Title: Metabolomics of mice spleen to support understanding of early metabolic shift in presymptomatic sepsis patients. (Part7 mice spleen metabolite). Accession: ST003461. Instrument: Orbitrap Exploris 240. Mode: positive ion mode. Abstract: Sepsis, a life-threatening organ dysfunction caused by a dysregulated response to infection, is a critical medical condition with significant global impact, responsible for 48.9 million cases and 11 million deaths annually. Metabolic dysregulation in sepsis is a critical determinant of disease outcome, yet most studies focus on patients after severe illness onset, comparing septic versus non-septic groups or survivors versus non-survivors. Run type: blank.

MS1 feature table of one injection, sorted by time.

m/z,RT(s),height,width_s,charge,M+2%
106.086,677,6.1e4,5,-,-
269.248,678,3.5e5,7,-,-
557.348,678,1.2e5,23,-,-
315.253,678,1.1e5,3,-,-
448.337,678,9.6e4,7,-,-
189.112,678,7.3e4,38,-,-
469.329,678,7.1e4,5,-,-
326.147,678,6.9e4,3,-,-
688.421,679,3.2e5,5,1,-
237.221,679,1.0e5,14,-,-
467.875,679,1.0e5,20,-,-
244.191,679,8.4e4,49,-,-
302.245,679,7.8e4,3,-,-
354.270,679,7.7e4,20,-,-
350.947,679,7.5e4,13,-,-
193.143,679,8.5e4,15,-,-
472.781,679,7.2e4,6,-,-
246.178,679,6.6e4,14,-,-
153.127,679,6.1e4,6,-,-
282.204,679,6.0e4,6,-,-
280.263,680,2.2e5,5,-,-
364.834,680,8.4e4,9,-,-
440.869,680,8.0e4,9,-,-
527.435,680,7.3e4,3,-,-
183.174,680,6.7e4,19,-,-
644.395,681,2.5e5,6,1,-
600.368,681,1.8e5,6,1,-
426.324,681,1.1e5,8,-,-
631.393,681,7.9e4,10,-,-
349.237,681,2.3e5,5,-,-
152.969,681,5.9e4,3,-,-
311.257,681,5.5e4,5,-,-
452.358,682,9.1e4,5,-,-
109.065,682,7.6e4,18,-,-
483.408,682,7.5e4,5,-,-
617.384,682,6.4e4,6,-,-
331.889,682,6.3e4,3,-,-
291.195,682,6.1e4,7,-,-
332.860,683,1.1e5,43,-,-
529.332,683,8.2e4,9,-,-
253.142,683,7.3e4,12,-,-
469.295,683,6.9e4,4,-,-
579.362,683,5.7e4,8,-,-
565.855,683,7.8e4,14,-,-
521.829,683,7.7e4,12,-,-
478.368,683,7.5e4,7,-,-
136.990,683,6.6e4,5,-,-
193.122,683,6.5e4,5,-,-
790.589,684,1.6e5,9,-,-
404.312,684,9.3e4,7,-,-
595.371,684,8.0e4,15,-,-
272.258,684,7.8e4,11,-,-
257.190,684,6.5e4,6,-,-
746.563,685,2.9e5,8,1,-
701.409,685,1.8e5,5,-,-
350.326,685,1.5e5,18,-,-
365.303,685,6.1e4,5,-,-
289.274,686,2.0e5,49,-,-
135.117,686,9.0e4,28,-,-
296.899,686,8.4e4,32,-,-
198.185,686,8.3e4,62,-,-
193.970,686,8.2e4,7,-,-
470.350,686,7.4e4,4,-,-
123.055,686,6.8e4,16,-,-
631.895,686,6.0e4,7,-,-
661.312,687,3.0e5,100,-,-
253.180,687,8.2e4,26,-,-
549.507,687,5.6e4,10,-,-
702.536,687,4.1e5,9,1,-
197.154,687,8.4e4,4,-,-
184.133,687,6.7e4,9,-,-
187.133,687,6.4e4,5,-,-
691.350,688,1.4e5,78,-,-
86.060,688,7.8e4,14,-,-
300.290,688,6.8e4,5,-,-
513.415,689,1.7e5,22,-,-
699.267,689,2.9e5,106,-,-
554.409,689,1.7e5,24,-,-
139.112,689,8.3e4,14,-,-
440.869,689,6.7e4,5,-,-
535.335,690,9.1e4,21,-,-
315.134,690,6.4e4,7,-,-
185.154,690,6.0e4,5,-,-
440.267,690,5.7e4,4,-,-
99.044,691,9.8e4,123,-,-
426.324,691,9.1e4,5,-,-
415.211,691,7.3e4,18,-,-
337.272,691,5.9e4,5,-,-
287.269,691,5.7e4,3,-,-
804.488,691,9.5e4,8,-,-
111.080,691,7.4e4,51,-,-
114.066,691,6.6e4,7,-,-
371.328,691,5.6e4,3,-,-
281.912,692,1.1e5,211,-,-
551.346,692,8.7e4,8,-,-
543.842,692,7.5e4,6,-,-
89.085,693,7.9e4,56,-,-
131.070,693,7.9e4,36,-,-
323.916,693,7.6e4,20,-,-
469.295,693,7.0e4,6,-,-
291.195,693,6.8e4,9,-,-
703.575,693,1.9e5,49,-,-
470.351,693,1.1e5,4,-,-
507.794,693,9.1e4,18,-,-
481.817,693,8.8e4,11,-,-
549.455,693,8.8e4,18,-,-
258.214,693,8.5e4,13,-,-
326.146,693,6.7e4,4,-,-
369.384,693,6.4e4,8,-,-
347.125,694,7.2e4,15,-,-
600.698,694,6.8e4,7,-,-
136.990,694,6.6e4,11,-,-
332.860,694,7.9e4,32,-,-
85.101,694,7.3e4,34,-,-
197.117,694,7.1e4,9,-,-
569.382,694,6.8e4,7,-,-
75.811,694,6.7e4,54,-,-
434.852,694,6.5e4,22,-,-
469.329,695,8.7e4,27,-,-
470.812,695,7.9e4,11,-,-
163.075,695,7.0e4,12,-,-
127.112,695,6.9e4,16,-,-
190.988,695,6.3e4,5,-,-
548.452,696,2.1e5,35,-,-
129.048,696,7.2e4,5,-,-
144.983,696,6.7e4,9,-,-
336.326,696,8.5e4,21,-,-
517.778,696,7.9e4,9,-,-
617.385,696,7.2e4,7,-,-
246.178,696,6.8e4,10,-,-
514.418,696,6.6e4,7,-,-
369.429,696,6.3e4,7,-,-
354.270,697,9.0e4,20,-,-
521.773,697,8.9e4,7,-,-
213.185,697,6.1e4,9,-,-
426.324,698,8.8e4,5,-,-
624.236,698,7.4e4,16,-,-
587.868,698,7.2e4,7,-,-
279.232,698,7.1e4,12,-,-
658.589,698,6.8e4,6,-,-
472.780,698,8.1e4,21,-,-
177.956,698,6.6e4,6,-,-
371.363,699,2.8e5,6,-,-
277.214,699,1.2e5,5,-,-
700.264,699,1.2e5,79,-,-
477.301,699,8.2e4,15,-,-
185.154,699,7.3e4,6,-,-
143.107,699,6.7e4,19,-,-
181.987,699,6.2e4,7,-,-
255.232,700,4.4e5,6,1,-
272.258,700,2.1e5,6,-,-
377.326,700,1.7e5,9,-,-
595.372,700,9.1e4,22,-,-
760.463,700,6.9e4,5,-,-
139.075,700,6.8e4,8,-,-
237.221,700,1.2e5,9,-,-
158.097,700,9.1e4,106,-,-
359.243,700,7.1e4,9,-,-
404.311,700,6.0e4,3,-,-
193.143,701,7.7e4,15,-,-
187.133,701,6.1e4,7,-,-
556.442,701,6.1e4,6,-,-
340.358,702,2.0e5,25,-,-
337.235,702,1.1e5,3,-,-
649.303,702,8.5e4,80,-,-
129.091,702,7.5e4,13,-,-
309.241,702,7.4e4,7,-,-
395.356,702,6.7e4,7,-,-
704.578,702,1.0e5,30,-,-
747.566,702,8.8e4,6,-,-
163.075,702,8.0e4,10,-,-
267.268,702,7.7e4,16,-,-
331.889,702,7.2e4,14,-,-
70.073,702,6.3e4,5,-,-
246.862,703,7.8e4,20,-,-
237.185,703,7.5e4,5,-,-
551.346,703,6.9e4,5,-,-
564.359,703,6.6e4,14,-,-
197.117,703,6.3e4,4,-,-
313.177,703,5.9e4,7,-,-
491.309,704,8.8e4,42,-,-
144.066,704,8.7e4,82,-,-
129.055,704,9.3e4,70,-,-
518.813,704,7.8e4,16,-,-
703.540,705,1.5e5,8,-,-
565.855,705,7.7e4,12,-,-
557.348,705,7.6e4,13,-,-
270.316,706,1.3e5,6,-,-
388.342,706,1.1e5,8,-,-
323.916,706,8.6e4,35,-,-
249.206,706,7.8e4,18,-,-
99.080,706,7.5e4,46,-,-
258.215,706,7.1e4,10,-,-
174.962,706,7.0e4,28,-,-
337.272,706,6.7e4,14,-,-
393.298,706,3.1e5,12,-,-
371.101,706,3.1e5,5,1,-
444.405,706,9.1e4,24,-,-
684.297,707,1.3e5,79,-,-
537.149,707,1.0e5,3,-,-
